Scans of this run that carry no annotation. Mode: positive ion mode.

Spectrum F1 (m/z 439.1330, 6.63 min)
112.116 44
119.086 5
149.025 65
150.024 4
189.049 5
207.066 100
207.110 5
208.071 9
208.081 5
215.102 5
247.097 14
265.110 78
266.115 6
277.074 11

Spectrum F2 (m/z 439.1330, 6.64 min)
112.106 8
112.114 48
149.024 55
189.050 6
189.058 10
207.068 100
208.066 9
247.098 7
265.105 62
265.127 6
266.110 10
277.074 9
291.125 5
335.124 9

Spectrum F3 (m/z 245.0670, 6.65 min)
105.031 71
105.043 100
122.061 93
134.100 42
149.098 46
159.074 39
163.046 80
175.102 42
183.093 48
185.132 60
187.087 44
189.078 48
216.086 48
216.179 57

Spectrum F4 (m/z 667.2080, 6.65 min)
89.066 42
215.095 100
265.115 28
413.116 33
413.247 28
435.128 64
461.150 37
469.080 28
501.132 30
563.177 56
568.266 35
584.948 79
625.138 35
629.819 36

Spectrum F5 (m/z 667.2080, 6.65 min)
139.119 35
149.021 73
207.069 100
426.219 58
461.137 39
461.178 37
465.253 38
522.290 50
528.266 53
571.243 47
610.183 41
622.093 74
649.327 44
659.947 61

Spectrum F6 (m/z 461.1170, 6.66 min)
149.026 10
189.056 2
197.041 1
207.065 27
208.068 1
229.049 9
237.076 3
265.107 100
266.111 8
389.251 3
403.100 15
404.100 1

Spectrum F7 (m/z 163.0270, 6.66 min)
91.052 4
91.059 3
103.059 2
104.067 3
115.055 9
117.071 5
119.087 27
128.061 7
129.065 2
129.072 5
147.026 100
148.033 82
149.037 6
161.043 3

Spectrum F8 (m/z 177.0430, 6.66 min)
91.050 2
115.054 4
116.060 3
128.063 15
129.071 9
133.098 2
133.104 4
143.090 3
147.027 52
148.035 2
152.068 2
161.042 94
162.050 100
163.038 2

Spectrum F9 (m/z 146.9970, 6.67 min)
68.981 6
77.038 24
89.044 6
97.011 5
102.048 18
103.055 100
105.141 4
115.055 59
121.011 84

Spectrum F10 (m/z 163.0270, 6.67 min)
91.055 8
103.056 3
104.064 2
115.055 8
115.064 2
117.073 5
119.085 17
119.094 3
128.063 6
129.072 4
130.072 2
147.027 100
148.034 70
149.040 3

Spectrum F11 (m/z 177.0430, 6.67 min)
91.053 2
127.057 2
128.063 5
129.070 6
130.076 2
133.104 3
144.095 3
147.027 49
148.037 2
161.042 89
162.049 100
163.035 2
163.054 8
163.063 5

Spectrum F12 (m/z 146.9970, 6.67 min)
68.978 15
77.038 23
78.043 6
89.038 4
91.055 4
102.046 5
103.055 100
104.057 7
104.062 5
115.054 40
119.085 7
121.012 85

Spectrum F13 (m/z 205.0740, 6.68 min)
141.074 11
142.078 28
143.085 10
147.027 16
148.033 26
148.040 10
157.102 94
161.043 68
162.050 100
163.056 24
172.124 17
175.059 56
176.067 52
177.073 35

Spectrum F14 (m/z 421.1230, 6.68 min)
111.044 13
112.112 19
149.025 76
157.051 8
189.053 18
189.061 12
189.070 12
191.070 9
197.123 9
207.065 100
247.097 30
277.072 52
309.178 8
335.116 9

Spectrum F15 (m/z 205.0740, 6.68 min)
129.071 9
142.079 27
147.026 13
148.035 38
157.101 100
158.102 11
158.113 7
161.042 65
162.050 92
163.060 35
172.124 13
175.059 55
176.066 63
177.072 33

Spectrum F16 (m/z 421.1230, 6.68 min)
112.107 19
112.114 46
149.026 100
150.027 19
189.053 17
207.066 56
208.075 10
247.090 15
265.104 16
265.119 15
277.074 24
335.118 12
345.104 10
363.135 12

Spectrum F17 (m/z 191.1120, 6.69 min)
91.054 35
103.058 23
105.070 100
117.071 36
118.075 20
119.083 61
119.091 32
121.067 21
122.075 23
123.080 41
135.083 56
147.079 31
151.055 55
161.103 22

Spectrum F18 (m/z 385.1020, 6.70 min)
138.139 7
149.031 11
156.000 9
157.101 7
166.128 7
202.963 97
203.967 8
220.977 100
245.106 9
256.143 9
260.171 8
286.163 10
304.186 8
367.235 8

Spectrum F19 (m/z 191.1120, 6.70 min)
91.054 49
91.061 20
105.067 21
105.073 100
116.061 18
117.070 34
119.080 36
119.088 44
120.091 35
123.078 40
123.085 65
133.100 27
135.081 23
151.055 92

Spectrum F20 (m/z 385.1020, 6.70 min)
114.098 12
121.100 9
123.005 15
123.056 8
124.005 8
166.125 21
184.170 20
185.103 9
197.042 15
202.963 100
220.973 85
220.982 25
258.160 18
285.116 9

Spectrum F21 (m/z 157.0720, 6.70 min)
91.055 4
102.088 7
115.053 19
115.060 13
116.052 4
127.055 5
128.064 15
129.063 4
129.071 7
141.070 100
142.077 67
143.073 4
151.053 4
153.077 3

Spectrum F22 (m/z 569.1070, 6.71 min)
112.115 5
149.021 14
171.008 9
207.066 27
208.075 6
229.046 100
230.057 10
355.089 13
395.074 9
413.120 35
414.123 9
435.107 26
453.117 15
523.127 10

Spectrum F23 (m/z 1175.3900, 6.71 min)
407.119 100
422.331 25
591.106 33
791.214 84
791.245 28
798.255 27
984.297 34
984.793 58
985.778 37
986.310 41
1012.329 24
1073.271 30
1114.686 26
1116.936 26

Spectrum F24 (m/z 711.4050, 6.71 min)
89.058 97
121.067 88
121.074 44
133.082 37
133.092 48
165.096 100
209.126 43
265.108 50
400.145 38
484.389 42
574.286 36
693.512 37
694.532 47
711.405 97

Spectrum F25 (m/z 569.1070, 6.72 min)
112.114 5
149.023 6
171.010 4
189.055 7
207.067 51
229.047 100
230.050 18
355.087 9
395.077 8
413.126 30
435.109 15
436.141 5
453.110 14
453.127 8

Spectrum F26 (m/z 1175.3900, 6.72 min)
407.110 100
470.074 22
599.235 27
635.299 21
791.224 100
792.237 30
913.700 21
985.303 34
986.786 47
991.369 22
994.853 25
1082.489 29
1167.119 30
1169.328 30

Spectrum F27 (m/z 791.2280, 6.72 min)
205.109 2
325.035 2
381.110 1
407.111 100
407.283 1
408.114 13
461.123 1
614.357 1
637.611 2
665.618 1
748.388 1
757.478 2
791.238 35

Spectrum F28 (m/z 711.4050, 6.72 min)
89.059 92
121.068 100
133.087 65
349.140 66
370.170 51
382.103 38
499.818 58
531.382 56
548.302 48
647.913 42
666.511 59
675.326 53
693.548 54
703.373 38

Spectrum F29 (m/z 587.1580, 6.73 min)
121.029 7
149.023 35
189.050 11
189.059 20
207.066 100
208.065 6
208.075 9
247.091 15
247.100 16
277.069 17
355.073 9
355.088 14
413.123 11
421.157 6

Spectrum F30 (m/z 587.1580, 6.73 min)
149.024 20
149.033 7
189.053 17
207.066 100
208.069 8
240.239 6
247.091 6
247.102 10
277.082 6
355.081 13
413.123 14
421.158 5
508.268 6
510.218 5

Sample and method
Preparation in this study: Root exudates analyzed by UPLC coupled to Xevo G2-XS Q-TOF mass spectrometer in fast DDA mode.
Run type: pooled QC
Project: CoverCrop RootExudates LCMS/MS DDA
